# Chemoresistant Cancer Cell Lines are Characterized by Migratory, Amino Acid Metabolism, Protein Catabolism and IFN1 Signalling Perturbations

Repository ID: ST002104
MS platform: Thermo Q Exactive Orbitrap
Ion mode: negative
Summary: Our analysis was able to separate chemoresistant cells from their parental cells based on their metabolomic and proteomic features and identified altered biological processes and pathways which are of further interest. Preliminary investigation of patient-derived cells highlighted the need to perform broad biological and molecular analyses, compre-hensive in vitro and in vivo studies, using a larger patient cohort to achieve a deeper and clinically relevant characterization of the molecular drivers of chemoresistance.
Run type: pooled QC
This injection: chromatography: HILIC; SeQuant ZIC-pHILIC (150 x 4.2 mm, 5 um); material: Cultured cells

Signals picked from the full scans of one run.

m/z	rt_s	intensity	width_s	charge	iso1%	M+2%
581.5261	182	6.6e5	12	-	-	-
650.4942	182	5.6e5	13	-	-	-
769.4999	182	5.4e5	11	1	52	-
587.2001	182	4.8e5	10	-	-	-
551.4309	182	4.7e5	8	1	50	-
488.5975	182	4.6e5	17	-	-	-
743.4852	182	4.4e5	10	1	72	-
585.2030	182	4.3e5	11	-	-	-
371.2177	182	3.7e5	101	-	-	-
274.1261	183	1.8e6	14	-	-	-
909.5472	183	6.8e5	8	1	72	-
911.5611	183	6.4e5	7	-	-	-
857.5165	183	6.1e5	8	-	-	-
489.2765	183	5.0e5	11	-	-	-
913.5783	183	4.8e5	7	-	-	-
579.5282	183	4.4e5	6	-	-	-
396.6930	183	4.1e5	10	-	-	-
833.5161	184	2.2e6	8	1	64	-
788.5400	184	2.2e6	9	1	48	-
802.5585	184	1.8e6	8	1	48	-
760.5117	184	1.8e6	10	1	55	24
859.5320	184	1.5e6	7	1	54	-
365.3412	184	1.4e6	9	-	-	-
758.4954	184	1.3e6	8	1	65	-
824.5435	184	1.3e6	9	1	61	-
800.5442	184	1.1e6	8	1	57	-
772.5192	184	1.0e6	11	-	-	-
812.5417	184	8.8e5	8	-	-	-
848.5405	184	8.5e5	7	1	53	-
810.5270	184	8.1e5	7	1	52	-
654.4907	184	8.1e5	14	-	-	-
814.5591	184	6.8e5	7	-	-	-
732.4804	184	6.5e5	5	1	57	-
741.4246	184	4.4e5	6	-	-	-
656.4878	184	4.3e5	11	-	-	-
887.5614	185	2.5e6	8	1	53	-
883.5316	185	2.1e6	8	1	54	-
365.7311	185	8.4e5	18	-	-	-
559.5635	185	6.9e5	15	-	-	-
784.5124	185	6.5e5	8	1	54	-
569.4420	185	6.4e5	7	-	-	-
367.7292	185	6.3e5	20	-	-	-
392.7603	185	6.3e5	8	2	42	-
390.6988	185	5.3e5	17	-	-	-
1175.7728	185	5.1e5	5	-	-	-
367.3564	185	5.1e5	10	-	-	-
272.6206	185	4.4e5	7	-	-	-
655.4201	186	5.7e5	7	1	43	-
808.5104	186	5.2e5	5	-	-	-
807.5013	186	4.8e5	8	-	-	-
417.2096	186	3.9e5	6	-	-	-
483.6278	186	3.8e5	10	-	-	-
374.7313	186	9.6e5	28	-	-	-
475.2882	186	8.3e5	13	-	-	-
467.3034	186	4.8e5	11	-	-	-
310.2824	186	4.6e5	6	-	-	-
341.1949	186	4.4e5	6	-	-	-
138.8598	187	1.3e6	13	-	-	-
205.8668	187	7.7e5	16	-	-	-
749.5287	187	7.2e5	8	-	-	-
337.3103	187	7.0e5	9	-	-	-
284.2164	187	5.6e5	12	-	-	-
720.4903	187	5.0e5	12	-	-	-
307.7611	187	4.7e5	5	-	-	-
239.0590	188	8.4e5	10	-	-	-
763.5055	188	5.8e5	9	-	-	-
488.9670	189	2.9e6	7	-	-	-
943.6482	189	1.2e6	15	-	-	-
353.1992	189	1.0e6	10	-	-	-
165.0404	189	9.2e5	14	-	-	-
376.7293	189	7.7e5	13	-	-	-
465.2879	189	7.7e5	5	-	-	-
229.7904	189	5.9e5	6	-	-	-
238.1077	189	5.7e5	7	-	-	-
365.0437	189	5.2e5	5	-	-	-
363.7328	189	4.9e5	16	-	-	-
274.6268	189	4.7e5	13	-	-	-
387.1839	189	4.0e5	7	-	-	-
764.5115	190	1.9e6	19	1	38	-
266.1194	190	9.9e5	6	-	-	-
203.8683	190	9.7e5	12	-	-	-
363.0449	190	6.2e5	9	-	-	-
399.3098	190	5.4e5	8	-	-	-
294.7992	190	5.2e5	126	-	-	-
388.1542	190	4.8e5	4	-	-	-
309.2792	191	1.5e6	18	-	-	-
265.1861	191	9.1e5	5	-	-	-
559.0267	191	6.6e5	5	-	-	-
294.1812	191	6.4e5	5	-	-	-
623.4549	192	3.3e6	12	-	-	-
96.9599	192	1.8e6	14	-	-	-
283.3149	192	1.6e6	5	-	-	-
472.0924	192	1.5e6	14	-	-	-
297.2792	192	8.0e5	9	-	-	-
337.2042	192	6.0e5	11	-	-	-
944.6510	192	5.5e5	6	-	-	-
327.1476	193	2.7e6	10	-	-	-
259.1110	193	2.0e6	13	-	-	-
790.5224	193	1.7e6	17	-	-	-
844.5680	193	1.4e6	20	-	-	-
